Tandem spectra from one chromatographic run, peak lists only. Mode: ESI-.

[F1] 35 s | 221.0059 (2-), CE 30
361.047   71, 338.026   23, 332.054   20, 317.057   23, 286.062   37, 258.068   30, 242.062   22, 221.006   999, 206.006   17, 203.086   113, 202.079   208, 197.505   36, 189.025   48, 178.984   18, 141.011   24, 80.965   26, 79.957   385

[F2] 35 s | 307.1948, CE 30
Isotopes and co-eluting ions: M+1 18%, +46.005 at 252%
307.195   999, 267.145   12, 266.152   7, 203.086   58, 202.079   113, 112.937   6, 96.960   128, 75.987   6

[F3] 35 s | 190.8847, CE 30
190.885   999, 174.890   60, 111.020   9, 110.036   52, 81.953   6

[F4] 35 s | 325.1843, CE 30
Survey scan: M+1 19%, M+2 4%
265.146   211, 203.085   502, 202.079   999, 185.008   53, 184.016   142, 183.013   117, 182.087   44, 145.003   42, 58.020   41

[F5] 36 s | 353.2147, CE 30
203.086   310, 202.079   655, 156.997   140, 96.960   999

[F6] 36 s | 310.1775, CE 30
310.179   359, 203.086   489, 202.079   999, 202.055   51, 183.011   173, 96.960   98

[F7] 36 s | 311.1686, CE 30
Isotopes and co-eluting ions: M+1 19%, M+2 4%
311.168   999, 202.079   9, 183.012   13

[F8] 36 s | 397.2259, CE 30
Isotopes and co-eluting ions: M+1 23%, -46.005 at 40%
397.226   999, 352.038   7, 339.200   17, 333.118   9, 313.165   5, 312.171   15, 311.169   20, 297.154   18, 203.085   40, 202.079   87, 137.024   6, 96.960   54, 79.957   12, 61.988   8

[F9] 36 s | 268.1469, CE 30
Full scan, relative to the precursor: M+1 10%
268.148   999, 203.086   130, 202.079   298, 98.964   165, 98.956   886, 96.960   166, 72.993   59

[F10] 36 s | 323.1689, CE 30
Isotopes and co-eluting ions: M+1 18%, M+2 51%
323.168   999, 265.149   15, 203.086   38, 202.079   75, 96.960   21, 80.965   9

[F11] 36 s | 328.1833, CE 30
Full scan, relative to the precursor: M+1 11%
328.185   999, 265.147   59, 203.087   74, 202.079   158

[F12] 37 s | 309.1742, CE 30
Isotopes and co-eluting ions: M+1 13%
266.150   142, 207.115   94, 203.086   452, 202.079   884, 96.960   999, 79.957   71

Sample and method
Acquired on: Thermo Orbitrap Exploris 120
Study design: Untargeted metabolomics of wild-type and CRISPR TIGAR-knockout HT-29 Cl.16E goblet-like colon cells grown in bicarbonate-free DMEM with dialyzed serum. The design compares knockout with wild type, three biological replicates each, to see effects on the pentose phosphate pathway.
Run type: pooled QC
This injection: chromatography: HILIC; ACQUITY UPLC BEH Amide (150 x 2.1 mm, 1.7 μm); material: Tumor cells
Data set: Comparative Untargeted Metabolomics of TIGAR-Knockout and Control HT29 CL.16E Cells
Accession: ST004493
